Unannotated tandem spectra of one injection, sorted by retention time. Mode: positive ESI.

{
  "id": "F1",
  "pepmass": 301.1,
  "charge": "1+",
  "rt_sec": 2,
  "mass": [282.9, 244.9, 232.8, 272.0, 212.0, 282.0, 300.8, 272.9, 276.6, 284.0, 232.0, 255.0, 210.9, 246.0],
  "intensity": [1000, 823, 505, 361, 240, 227, 226, 209, 176, 172, 155, 151, 134, 104]
}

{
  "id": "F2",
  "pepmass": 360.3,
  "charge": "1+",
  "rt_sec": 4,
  "mass": [342.8, 341.0, 341.9, 313.0, 292.8, 315.0, 336.9, 316.9, 318.9, 291.0, 301.2, 331.0, 351.1, 329.0],
  "intensity": [1000, 571, 554, 198, 187, 179, 165, 109, 89, 76, 67, 60, 56, 54]
}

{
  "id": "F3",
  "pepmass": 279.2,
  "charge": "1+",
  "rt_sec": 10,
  "mass": [204.8, 204.2, 148.9, 260.9, 202.9, 231.7],
  "intensity": [1000, 183, 135, 130, 21, 21]
}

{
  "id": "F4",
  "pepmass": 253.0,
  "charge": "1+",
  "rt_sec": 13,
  "mass": [235.0, 234.0, 211.0, 225.0, 175.1, 207.0, 223.9, 197.1, 193.1, 228.9, 197.9, 185.0, 209.0, 180.0],
  "intensity": [1000, 455, 321, 159, 129, 117, 102, 93, 90, 73, 64, 62, 61, 57]
}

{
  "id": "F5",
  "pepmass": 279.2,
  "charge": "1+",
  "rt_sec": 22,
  "mass": [204.8, 148.9, 204.1, 260.9],
  "intensity": [1000, 142, 120, 75]
}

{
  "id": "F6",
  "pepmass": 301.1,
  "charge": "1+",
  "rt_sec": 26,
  "mass": [282.9, 245.0, 232.8, 272.0, 276.8, 212.0, 281.9, 300.9, 284.0, 255.1, 273.0, 232.0, 211.0, 170.9],
  "intensity": [1000, 842, 503, 385, 211, 181, 174, 171, 161, 122, 122, 116, 98, 92]
}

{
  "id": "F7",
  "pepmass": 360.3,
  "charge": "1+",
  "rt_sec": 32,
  "mass": [342.9, 341.1, 342.0, 313.2, 315.2, 317.2, 292.9, 336.9, 291.0, 289.0, 299.1, 319.0, 330.6, 332.8],
  "intensity": [1000, 559, 525, 237, 173, 139, 130, 101, 83, 82, 76, 70, 62, 61]
}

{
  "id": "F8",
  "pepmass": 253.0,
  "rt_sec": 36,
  "mass": [234.9, 197.0, 234.0, 211.0, 207.0, 225.0, 175.1, 193.1, 217.1, 171.0, 195.0, 224.0, 210.1, 196.1],
  "intensity": [1000, 163, 157, 114, 86, 69, 65, 65, 46, 41, 33, 29, 27, 26]
}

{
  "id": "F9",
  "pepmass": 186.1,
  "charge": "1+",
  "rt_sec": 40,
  "mass": [166.9, 168.9, 168.0, 149.0, 145.0, 140.8, 143.8, 138.9, 88.8, 81.8, 159.0, 131.0, 142.9, 125.0],
  "intensity": [1000, 796, 247, 172, 141, 136, 82, 57, 55, 52, 50, 46, 45, 44]
}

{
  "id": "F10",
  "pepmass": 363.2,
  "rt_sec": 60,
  "mass": [226.8, 246.7, 149.0, 345.0, 346.0, 265.0, 344.0, 305.2, 317.1, 295.0, 251.1, 362.9, 334.9, 316.1],
  "intensity": [1000, 661, 239, 233, 149, 140, 99, 84, 79, 57, 38, 36, 23, 22]
}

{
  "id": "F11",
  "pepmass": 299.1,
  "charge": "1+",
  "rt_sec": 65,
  "mass": [271.0, 210.9, 225.0, 272.0, 281.0, 280.0, 274.7, 281.9, 211.9, 257.0, 253.0, 276.9, 226.0, 186.2],
  "intensity": [1000, 748, 239, 102, 100, 85, 77, 54, 48, 48, 45, 26, 25, 25]
}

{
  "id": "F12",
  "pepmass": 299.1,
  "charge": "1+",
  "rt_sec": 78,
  "mass": [271.0, 211.0, 225.0, 272.0, 281.0, 280.0, 212.1, 282.0, 274.9, 253.0, 257.0, 226.0, 276.9],
  "intensity": [1000, 710, 230, 123, 97, 65, 60, 59, 48, 47, 27, 25, 24]
}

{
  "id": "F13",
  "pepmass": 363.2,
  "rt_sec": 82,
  "mass": [226.8, 246.7, 225.9, 345.0, 149.0, 346.1, 344.0, 316.9, 265.1, 316.0, 247.2, 274.2, 294.9, 291.2],
  "intensity": [1000, 470, 393, 307, 198, 163, 134, 100, 91, 75, 59, 57, 54, 53]
}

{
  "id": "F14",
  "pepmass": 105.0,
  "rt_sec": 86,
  "mass": [63.8, 59.9, 86.8, 60.9, 92.3, 93.2, 58.0],
  "intensity": [1000, 910, 623, 66, 62, 28, 27]
}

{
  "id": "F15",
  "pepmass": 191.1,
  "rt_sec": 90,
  "mass": [172.9, 134.9, 149.9, 173.9, 100.9, 121.0, 144.9, 149.0, 122.9, 95.0, 130.8, 109.0, 115.0, 119.0],
  "intensity": [1000, 253, 228, 203, 144, 139, 127, 112, 104, 89, 85, 66, 59, 59]
}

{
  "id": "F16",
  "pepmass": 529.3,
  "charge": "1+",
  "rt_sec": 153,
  "mass": [511.4, 512.4, 431.3, 471.4, 387.2, 347.3, 403.4, 499.6, 359.3, 413.4, 289.2, 319.3, 373.2, 457.4],
  "intensity": [1000, 414, 346, 344, 265, 244, 239, 197, 128, 111, 109, 72, 70, 65]
}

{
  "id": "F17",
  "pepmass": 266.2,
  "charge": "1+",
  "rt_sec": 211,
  "mass": [249.1, 247.0, 195.0, 230.1, 248.0, 121.9, 149.9, 206.9, 178.0, 218.9, 143.9, 196.8, 236.8, 101.9],
  "intensity": [1000, 614, 476, 353, 255, 248, 177, 173, 159, 155, 109, 91, 85, 77]
}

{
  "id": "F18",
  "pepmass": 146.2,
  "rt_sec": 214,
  "mass": [129.0, 71.9, 129.9, 74.9, 57.9, 86.8, 111.9, 59.9],
  "intensity": [1000, 431, 219, 209, 83, 79, 53, 34]
}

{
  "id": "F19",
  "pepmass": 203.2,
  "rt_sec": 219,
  "mass": [184.9, 129.0, 161.0, 156.9, 144.9, 86.0, 185.9, 134.9, 142.9, 129.9, 175.0, 84.9, 184.0, 147.0],
  "intensity": [1000, 479, 344, 339, 336, 258, 231, 220, 215, 189, 161, 142, 124, 121]
}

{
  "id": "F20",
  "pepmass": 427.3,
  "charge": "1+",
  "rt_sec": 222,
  "mass": [409.2, 315.1, 301.2, 324.4, 408.2, 298.1, 397.3, 410.1, 381.0, 382.1, 369.3, 302.2, 391.0, 311.1],
  "intensity": [1000, 854, 830, 699, 566, 404, 280, 267, 239, 202, 196, 137, 126, 108]
}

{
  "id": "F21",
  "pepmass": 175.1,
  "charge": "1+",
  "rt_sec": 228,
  "mass": [157.0, 158.0, 59.9, 115.9, 130.0, 114.0, 132.9],
  "intensity": [1000, 598, 365, 301, 200, 25, 21]
}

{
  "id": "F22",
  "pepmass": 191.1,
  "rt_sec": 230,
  "mass": [172.9, 149.8, 143.9, 100.9, 144.9, 173.9, 148.9, 161.9, 114.9, 134.9, 131.0, 146.0, 172.0, 119.0],
  "intensity": [1000, 608, 303, 278, 270, 191, 169, 146, 117, 106, 97, 67, 56, 49]
}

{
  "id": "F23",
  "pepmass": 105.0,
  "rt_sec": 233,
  "mass": [59.9, 86.8, 63.8, 92.3, 93.1, 61.0, 85.9, 83.3, 58.0, 83.9, 101.3],
  "intensity": [1000, 830, 767, 235, 76, 62, 43, 42, 36, 27, 22]
}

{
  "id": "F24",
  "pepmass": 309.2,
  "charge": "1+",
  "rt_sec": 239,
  "mass": [178.9, 221.0, 291.1, 290.1, 110.9, 240.9, 191.0, 263.1, 273.2, 292.1, 233.1, 251.0, 267.1, 180.0],
  "intensity": [1000, 933, 824, 257, 229, 134, 131, 129, 114, 101, 92, 88, 84, 83]
}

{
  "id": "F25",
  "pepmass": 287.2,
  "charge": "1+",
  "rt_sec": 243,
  "mass": [268.0, 169.9, 269.0, 151.9, 156.9, 219.0, 149.9, 225.9, 241.0, 214.0, 270.1, 240.1, 218.0, 175.0],
  "intensity": [1000, 808, 429, 367, 356, 251, 225, 114, 109, 82, 69, 55, 50, 48]
}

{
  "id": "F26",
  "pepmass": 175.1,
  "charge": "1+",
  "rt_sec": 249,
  "mass": [157.0, 158.0, 59.8, 115.9, 130.0, 114.0, 115.0, 156.0, 146.9],
  "intensity": [1000, 659, 412, 332, 216, 35, 28, 21, 21]
}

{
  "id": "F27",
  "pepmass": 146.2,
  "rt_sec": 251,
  "mass": [129.0, 71.9, 74.9, 57.9, 112.0, 86.9],
  "intensity": [1000, 502, 242, 80, 57, 28]
}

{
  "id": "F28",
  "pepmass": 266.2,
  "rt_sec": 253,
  "mass": [249.0, 195.0, 230.1, 121.9, 247.0, 178.0, 248.1, 143.9, 149.9, 206.9, 218.9, 198.7, 196.8, 236.8],
  "intensity": [1000, 498, 372, 210, 169, 168, 135, 101, 101, 95, 81, 53, 49, 39]
}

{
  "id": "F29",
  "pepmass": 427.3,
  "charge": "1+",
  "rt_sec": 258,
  "mass": [230.1, 213.2, 233.1, 408.2, 368.0, 409.2, 248.1, 249.2, 234.1, 247.1, 368.9, 301.2, 309.8, 315.1],
  "intensity": [1000, 131, 103, 100, 95, 86, 80, 64, 64, 56, 55, 47, 45, 45]
}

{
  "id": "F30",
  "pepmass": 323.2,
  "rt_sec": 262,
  "mass": [249.1, 305.0, 303.9, 206.8, 129.0, 306.1, 203.0, 251.1, 142.9, 276.0, 277.1, 264.1, 208.0, 286.0],
  "intensity": [1000, 647, 464, 431, 398, 275, 222, 206, 167, 133, 107, 95, 87, 83]
}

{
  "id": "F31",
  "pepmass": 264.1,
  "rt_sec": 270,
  "mass": [246.0, 247.1, 101.9, 193.0, 83.9, 117.9, 245.0, 176.0, 146.0, 80.8, 228.0, 206.0, 224.9],
  "intensity": [1000, 382, 281, 173, 99, 79, 65, 44, 39, 37, 28, 28, 22]
}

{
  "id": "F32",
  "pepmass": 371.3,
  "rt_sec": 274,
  "mass": [173.0, 234.8, 254.8, 197.0, 353.0, 324.9, 302.9, 225.1, 157.9, 334.9, 355.1, 352.0, 250.1, 354.0],
  "intensity": [1000, 375, 206, 204, 202, 171, 169, 166, 165, 154, 115, 109, 104, 101]
}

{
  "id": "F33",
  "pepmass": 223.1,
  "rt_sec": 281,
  "mass": [96.7, 163.9, 162.8, 164.8, 176.9, 205.0, 162.0, 104.9, 103.9, 178.0, 206.0, 165.9, 85.9, 120.9],
  "intensity": [1000, 592, 345, 185, 123, 98, 69, 43, 38, 34, 32, 30, 26, 25]
}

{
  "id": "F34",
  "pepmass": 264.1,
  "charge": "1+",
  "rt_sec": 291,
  "mass": [246.0, 101.9, 83.9, 245.1, 205.9, 224.9, 227.9, 247.1, 82.8, 202.9],
  "intensity": [1000, 274, 106, 62, 49, 48, 30, 29, 28, 28]
}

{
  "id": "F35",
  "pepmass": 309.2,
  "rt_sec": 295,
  "mass": [178.9, 190.9, 221.0, 291.0, 192.9, 250.8, 191.9, 240.9, 290.1, 250.0, 111.0, 248.9, 252.0, 180.0],
  "intensity": [1000, 671, 517, 465, 242, 216, 178, 143, 124, 117, 104, 100, 83, 82]
}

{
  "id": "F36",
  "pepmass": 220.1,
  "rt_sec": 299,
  "mass": [176.0, 200.9, 116.9, 82.7, 158.9, 132.9, 160.9, 178.8, 201.9, 196.9, 122.9, 162.0, 203.1, 90.8],
  "intensity": [1000, 712, 643, 586, 566, 329, 233, 217, 142, 124, 111, 110, 105, 103]
}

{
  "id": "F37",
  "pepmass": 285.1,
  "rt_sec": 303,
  "mass": [213.0, 216.8, 266.9, 226.0, 168.9, 266.1, 268.0, 214.1, 240.1, 198.8, 238.9, 169.9, 227.0],
  "intensity": [1000, 405, 144, 116, 75, 55, 52, 41, 36, 31, 27, 26, 22]
}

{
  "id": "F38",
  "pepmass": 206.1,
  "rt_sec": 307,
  "mass": [187.0, 80.8, 187.9, 146.8, 161.0, 135.0, 188.9, 148.9, 86.0, 145.1, 108.9, 190.9, 176.9, 95.0],
  "intensity": [1000, 979, 623, 541, 118, 105, 98, 79, 52, 44, 41, 37, 35, 35]
}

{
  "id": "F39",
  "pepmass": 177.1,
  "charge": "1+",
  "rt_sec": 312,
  "mass": [159.9, 158.9, 148.9, 120.9, 158.0, 94.9, 106.9, 134.9, 132.9, 59.9, 117.0, 131.0, 100.9, 80.9],
  "intensity": [1000, 551, 442, 325, 196, 117, 107, 103, 85, 55, 48, 45, 40, 37]
}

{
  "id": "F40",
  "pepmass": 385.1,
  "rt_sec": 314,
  "mass": [287.0, 367.0, 365.9, 258.7, 256.8, 340.8, 324.3, 272.9, 288.1, 316.9, 266.9, 327.0, 339.9, 150.0],
  "intensity": [1000, 495, 446, 318, 214, 197, 197, 196, 193, 169, 165, 157, 148, 147]
}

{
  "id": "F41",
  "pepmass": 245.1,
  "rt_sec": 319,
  "mass": [226.1, 227.0, 175.9, 176.9, 200.1, 170.9, 228.0, 187.0, 119.9, 244.9, 107.9, 201.0, 169.0, 162.0],
  "intensity": [1000, 442, 205, 200, 68, 65, 52, 45, 38, 34, 33, 29, 25, 25]
}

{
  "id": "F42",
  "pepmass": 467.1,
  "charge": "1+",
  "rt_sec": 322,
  "mass": [448.9, 447.9, 398.9, 420.9, 430.9, 350.9, 397.9, 408.9, 419.8, 426.8, 450.0, 429.9, 350.0, 232.9],
  "intensity": [1000, 490, 466, 332, 289, 239, 234, 227, 204, 179, 166, 139, 131, 97]
}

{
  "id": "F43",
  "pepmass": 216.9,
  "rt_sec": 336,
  "mass": [80.8, 198.9, 90.9, 148.8, 158.8, 198.0, 155.0, 173.0, 174.9, 216.9, 98.8],
  "intensity": [1000, 158, 140, 110, 63, 50, 46, 32, 31, 30, 23]
}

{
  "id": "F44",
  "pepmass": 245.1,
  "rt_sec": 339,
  "mass": [226.1, 227.0, 175.9, 176.9, 171.0, 200.0, 119.9, 107.9, 228.0, 129.1, 244.9, 187.0, 185.0, 175.0],
  "intensity": [1000, 497, 417, 395, 129, 94, 82, 76, 74, 61, 60, 48, 39, 39]
}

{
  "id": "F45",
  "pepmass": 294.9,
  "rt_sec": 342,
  "mass": [226.8, 276.9, 226.0, 276.0, 266.8, 236.0, 176.9, 175.9, 294.8, 225.1, 265.9, 208.9, 249.0, 169.0],
  "intensity": [1000, 398, 117, 114, 88, 73, 66, 61, 51, 46, 35, 35, 34, 34]
}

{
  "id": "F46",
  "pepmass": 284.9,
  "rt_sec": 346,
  "mass": [216.8, 213.0, 266.9, 225.9, 266.0, 240.1, 238.9, 168.9, 284.9, 198.8, 256.9, 261.0, 243.0],
  "intensity": [1000, 775, 207, 103, 69, 46, 41, 37, 33, 30, 25, 22, 20]
}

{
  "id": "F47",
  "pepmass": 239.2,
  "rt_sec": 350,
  "mass": [162.9, 221.0, 222.1, 220.0, 193.1, 110.8, 119.9, 216.8, 123.0, 150.9, 180.9, 203.1, 234.9, 133.0],
  "intensity": [1000, 707, 215, 208, 163, 162, 159, 139, 136, 133, 120, 102, 100, 99]
}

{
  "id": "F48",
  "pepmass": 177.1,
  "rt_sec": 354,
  "mass": [159.9, 158.9, 148.9, 120.9, 158.0, 94.9, 134.9, 106.9, 132.9, 107.9, 59.8, 134.0, 116.9, 130.9],
  "intensity": [1000, 611, 603, 361, 200, 125, 115, 108, 87, 70, 54, 51, 49, 48]
}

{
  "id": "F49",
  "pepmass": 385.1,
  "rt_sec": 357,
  "mass": [287.0, 366.9, 365.9, 340.9, 273.0, 316.9, 288.1, 258.8, 368.0, 326.9, 256.9, 315.9, 348.9, 337.9],
  "intensity": [1000, 423, 297, 228, 197, 194, 183, 164, 163, 162, 142, 133, 132, 125]
}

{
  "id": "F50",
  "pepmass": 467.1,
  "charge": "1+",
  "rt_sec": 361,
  "mass": [448.9, 447.9, 398.9, 420.9, 426.8, 408.9, 430.8, 397.9, 419.9, 350.8, 450.0, 425.8, 407.9, 349.9],
  "intensity": [1000, 441, 396, 326, 271, 243, 238, 228, 183, 165, 130, 103, 101, 93]
}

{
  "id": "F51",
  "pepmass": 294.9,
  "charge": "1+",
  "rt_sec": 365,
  "mass": [226.8, 276.9, 226.0, 276.0, 236.0, 266.8, 176.0, 176.9, 294.8, 168.9, 265.8, 225.1, 278.1, 208.9],
  "intensity": [1000, 351, 125, 90, 76, 74, 61, 58, 43, 38, 33, 30, 29, 29]
}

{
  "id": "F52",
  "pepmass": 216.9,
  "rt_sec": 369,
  "mass": [80.8, 198.9, 90.8, 148.8, 158.8, 198.0, 168.9, 155.0, 216.8, 173.0, 174.8, 170.0, 192.8, 98.7],
  "intensity": [1000, 201, 146, 108, 68, 55, 44, 43, 38, 36, 31, 27, 26, 24]
}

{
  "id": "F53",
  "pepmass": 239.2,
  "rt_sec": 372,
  "mass": [162.9, 221.0, 222.1, 110.9, 220.0, 193.0, 122.9, 150.9, 180.9, 119.9, 216.9, 203.1, 179.1, 234.8],
  "intensity": [1000, 638, 202, 172, 157, 145, 137, 131, 100, 99, 95, 92, 85, 85]
}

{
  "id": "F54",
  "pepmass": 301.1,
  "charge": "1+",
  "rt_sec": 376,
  "mass": [245.0, 232.8, 282.9, 175.9, 283.9, 273.0, 216.9, 255.0, 284.9, 240.0, 246.0, 300.8, 170.9, 257.0],
  "intensity": [1000, 506, 425, 339, 325, 274, 231, 195, 188, 144, 135, 102, 90, 72]
}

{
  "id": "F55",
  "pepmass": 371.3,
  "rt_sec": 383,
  "mass": [258.9, 355.0, 352.1, 352.9, 268.2, 254.7, 324.9, 341.8, 129.0, 147.0, 323.9, 354.0, 240.8, 342.9],
  "intensity": [1000, 931, 706, 675, 594, 464, 463, 414, 378, 371, 368, 358, 321, 245]
}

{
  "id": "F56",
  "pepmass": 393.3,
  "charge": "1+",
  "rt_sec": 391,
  "mass": [148.9, 281.1, 261.7, 374.9, 280.0, 266.8, 150.0, 356.8, 324.8, 279.0, 374.1, 260.4, 256.9, 346.9],
  "intensity": [1000, 916, 626, 611, 561, 477, 470, 448, 427, 300, 299, 261, 260, 234]
}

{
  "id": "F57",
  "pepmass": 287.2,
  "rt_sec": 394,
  "mass": [218.8, 240.8, 268.9, 268.0, 214.0, 149.9, 170.0, 213.0, 226.0, 150.9, 286.9, 217.9, 157.0, 229.0],
  "intensity": [1000, 886, 528, 442, 284, 247, 144, 129, 98, 82, 74, 73, 67, 65]
}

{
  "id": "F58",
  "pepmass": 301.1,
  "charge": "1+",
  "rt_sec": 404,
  "mass": [245.0, 232.8, 283.0, 175.9, 283.9, 273.0, 255.0, 216.9, 285.0, 300.9, 246.1, 240.2, 170.9, 257.1],
  "intensity": [1000, 479, 377, 298, 269, 262, 219, 158, 154, 132, 126, 100, 94, 76]
}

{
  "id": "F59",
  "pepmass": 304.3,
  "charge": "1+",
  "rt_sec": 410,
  "mass": [287.0, 286.0, 285.0, 176.9, 244.9, 212.1, 168.9, 257.0, 235.9, 259.0, 268.8, 234.9, 175.9, 247.1],
  "intensity": [1000, 913, 875, 751, 335, 324, 297, 274, 250, 246, 233, 226, 219, 209]
}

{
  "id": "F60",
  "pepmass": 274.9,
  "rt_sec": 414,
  "mass": [206.8, 256.9, 216.9, 256.0, 205.9, 213.9, 212.2, 215.9, 215.0, 250.8, 232.9, 274.9, 230.0, 246.9],
  "intensity": [1000, 686, 571, 539, 434, 196, 167, 149, 90, 88, 79, 67, 58, 56]
}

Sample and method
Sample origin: Hirudo medicinalis
Mass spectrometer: LTQ FT
Preparation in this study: Nano-DESI sampling of leech ganglia; data-dependent and targeted MS/MS on LTQ FT (ion trap IT or FT detection); standards infused by nanomate.
Method: data-dependent MS/MS
Material: P cell in ganglion
Project: Leech Ganglia small metabolites nanoDESI-MS/MS and Standards
